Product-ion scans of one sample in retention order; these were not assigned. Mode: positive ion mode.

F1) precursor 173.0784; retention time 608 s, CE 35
{"msms": {"55.054": 215,"55.070": 175,"59.899": 161,"61.983": 146,"67.054": 175,"86.096": 204,"90.903": 270,"173.078": 1000}}

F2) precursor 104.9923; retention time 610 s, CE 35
{"msms": {"44.049": 484,"46.009": 308,"51.023": 329,"58.065": 641,"60.081": 343,"77.038": 438,"95.049": 1000}}

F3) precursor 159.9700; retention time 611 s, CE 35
{"msms": {"45.033": 803,"53.042": 922,"67.902": 842,"68.024": 997,"122.881": 1000,"132.844": 957}}

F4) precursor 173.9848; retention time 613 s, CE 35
{"msms": {"44.049": 544,"48.917": 348,"70.065": 1000,"70.962": 396,"86.060": 338}}

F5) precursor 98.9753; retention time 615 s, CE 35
{"msms": {"42.034": 598,"43.018": 1000,"56.965": 849,"70.065": 410,"71.060": 656,"75.936": 348,"82.028": 431}}

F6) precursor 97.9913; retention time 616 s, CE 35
{"msms": {"41.038": 413,"42.034": 757,"43.018": 435,"55.054": 566,"56.049": 355,"56.965": 1000,"70.065": 418}}

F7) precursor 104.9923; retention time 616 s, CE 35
{"msms": {"40.988": 335,"44.049": 299,"58.065": 352,"60.081": 463,"61.992": 267,"77.038": 560,"95.049": 1000,"95.052": 295,"104.989": 280}}

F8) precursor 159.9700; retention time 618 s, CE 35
{"msms": {"48.040": 817,"102.077": 812,"113.842": 1000,"115.034": 795}}

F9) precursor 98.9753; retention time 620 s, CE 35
{"msms": {"42.034": 445,"43.018": 1000,"55.054": 560,"55.065": 282,"56.049": 298,"56.965": 633,"68.033": 337,"71.060": 364,"74.975": 289}}

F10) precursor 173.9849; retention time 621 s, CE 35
{"msms": {"62.038": 622,"70.065": 1000,"70.958": 844,"72.937": 862,"78.061": 685,"86.060": 791,"86.096": 799,"94.946": 766,"163.132": 731}}

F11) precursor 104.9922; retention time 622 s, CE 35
{"msms": {"44.049": 340,"58.065": 672,"77.038": 543,"95.049": 1000}}

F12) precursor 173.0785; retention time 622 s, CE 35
{"msms": {"41.975": 132,"43.972": 118,"54.920": 135,"67.054": 134,"71.939": 137,"86.096": 208,"90.903": 189,"173.078": 1000}}

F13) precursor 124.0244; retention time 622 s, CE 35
{"msms": {"41.946": 92,"42.034": 1000,"81.046": 146,"83.060": 567}}

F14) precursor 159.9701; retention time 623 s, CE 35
{"msms": {"41.863": 686,"44.201": 785,"44.381": 754,"45.790": 710,"49.131": 735,"50.725": 1000,"73.332": 771,"79.322": 688,"101.850": 666,"103.258": 801,"117.037": 712,"142.779": 685,"147.745": 707}}

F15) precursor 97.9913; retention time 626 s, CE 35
{"msms": {"41.038": 297,"42.034": 503,"43.018": 302,"47.062": 283,"52.999": 295,"56.049": 672,"56.965": 1000,"70.065": 528}}

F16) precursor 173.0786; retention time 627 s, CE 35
{"msms": {"54.909": 114,"67.022": 115,"86.096": 138,"90.903": 205,"145.170": 112,"168.070": 120,"168.078": 119,"173.078": 1000}}

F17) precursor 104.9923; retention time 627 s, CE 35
{"msms": {"51.023": 389,"58.065": 787,"61.972": 357,"63.967": 307,"77.038": 578,"95.049": 1000}}

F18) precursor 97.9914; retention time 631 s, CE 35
{"msms": {"42.034": 566,"56.049": 619,"56.965": 941,"70.065": 1000}}

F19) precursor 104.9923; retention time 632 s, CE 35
{"msms": {"51.023": 271,"55.063": 270,"58.065": 604,"58.987": 254,"60.081": 344,"77.038": 451,"95.049": 1000}}

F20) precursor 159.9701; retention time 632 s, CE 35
{"msms": {"46.982": 895,"49.009": 1000,"55.031": 975,"72.080": 908}}

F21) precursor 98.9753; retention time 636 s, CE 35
{"msms": {"43.018": 1000,"56.965": 471,"81.045": 574}}

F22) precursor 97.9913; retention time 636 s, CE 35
{"msms": {"42.034": 395,"43.018": 252,"47.018": 314,"54.986": 291,"56.049": 469,"56.965": 1000,"63.030": 258,"64.947": 265,"70.065": 508,"87.922": 258}}

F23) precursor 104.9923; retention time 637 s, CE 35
{"msms": {"51.023": 404,"58.065": 622,"60.081": 706,"77.038": 465,"95.049": 1000}}

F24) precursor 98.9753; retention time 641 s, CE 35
{"msms": {"42.034": 544,"43.018": 1000,"50.933": 362,"55.054": 813,"56.965": 432,"79.113": 341}}

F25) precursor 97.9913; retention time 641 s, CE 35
{"msms": {"41.038": 407,"42.034": 658,"56.049": 966,"56.965": 1000,"70.065": 729,"84.892": 341,"94.024": 360}}

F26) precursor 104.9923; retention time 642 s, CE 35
{"msms": {"44.049": 458,"51.023": 370,"60.081": 727,"61.078": 342,"77.038": 392,"95.049": 1000}}

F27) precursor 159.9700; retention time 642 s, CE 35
{"msms": {"49.143": 775,"54.964": 752,"57.182": 750,"82.295": 909,"84.924": 768,"152.324": 1000}}

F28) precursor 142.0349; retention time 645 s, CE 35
{"msms": {"44.049": 196,"58.952": 75,"59.930": 1000,"60.037": 85,"76.038": 77,"100.956": 99,"118.967": 235}}

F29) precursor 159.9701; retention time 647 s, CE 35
{"msms": {"42.549": 520,"49.242": 564,"51.631": 554,"55.803": 541,"59.930": 573,"63.499": 521,"72.153": 488,"77.440": 566,"85.160": 495,"91.812": 588,"107.085": 549,"149.575": 544,"149.598": 729,"149.610": 850,"149.623": 1000,"149.634": 463}}

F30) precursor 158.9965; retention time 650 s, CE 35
{"msms": {"52.921": 457,"56.965": 1000,"58.065": 677,"70.065": 388,"72.081": 690,"73.884": 366,"98.975": 748,"131.118": 745,"148.872": 421}}

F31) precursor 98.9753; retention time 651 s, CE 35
{"msms": {"40.954": 318,"42.034": 469,"43.018": 912,"55.054": 464,"56.965": 1000,"59.899": 417}}

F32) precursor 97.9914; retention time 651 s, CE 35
{"msms": {"42.034": 468,"43.018": 282,"56.049": 449,"56.965": 1000,"70.065": 527}}

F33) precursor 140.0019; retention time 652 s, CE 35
{"msms": {"43.018": 640,"53.015": 562,"55.054": 543,"56.965": 1000,"57.935": 964,"78.891": 511,"95.085": 542,"100.100": 486}}

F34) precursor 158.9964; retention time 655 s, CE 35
{"msms": {"53.078": 575,"56.965": 1000,"72.081": 675,"76.933": 752,"131.118": 875}}

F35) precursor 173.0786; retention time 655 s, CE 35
{"msms": {"64.018": 101,"77.006": 104,"77.897": 100,"86.096": 126,"87.978": 103,"90.903": 151,"161.843": 119,"173.078": 1000}}

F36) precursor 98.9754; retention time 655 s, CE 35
{"msms": {"42.034": 712,"43.018": 1000,"55.054": 488,"56.965": 759,"61.941": 270,"81.044": 283}}

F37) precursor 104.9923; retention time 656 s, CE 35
{"msms": {"51.023": 517,"54.998": 316,"58.065": 636,"61.084": 299,"77.038": 516,"79.054": 531,"95.049": 1000}}

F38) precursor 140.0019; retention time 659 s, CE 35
{"msms": {"43.018": 596,"55.999": 349,"56.965": 1000,"58.932": 404,"67.054": 358,"69.903": 332,"95.085": 446}}

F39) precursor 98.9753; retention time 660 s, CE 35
{"msms": {"42.034": 490,"43.018": 943,"43.957": 255,"50.973": 295,"55.054": 437,"56.965": 1000,"82.065": 328,"86.980": 281}}

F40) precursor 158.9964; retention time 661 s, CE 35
{"msms": {"55.054": 423,"56.965": 858,"58.065": 1000,"68.049": 280,"72.081": 521,"73.001": 350,"76.932": 367,"88.075": 439,"98.975": 461,"99.865": 326,"131.118": 913,"131.920": 354}}

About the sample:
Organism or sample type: Homo sapiens
Acquired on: Thermo Orbitrap Fusion Lumos Tribrid
Run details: treatment: CD19 CAR T cell therapy; material: bone marrow serum; clinical group: leukemia, long-term responder to CD19 CAR T therapy; method: HILIC positive; time: day 28 after CAR T infusion; sample source: Bone marrow serum
Title: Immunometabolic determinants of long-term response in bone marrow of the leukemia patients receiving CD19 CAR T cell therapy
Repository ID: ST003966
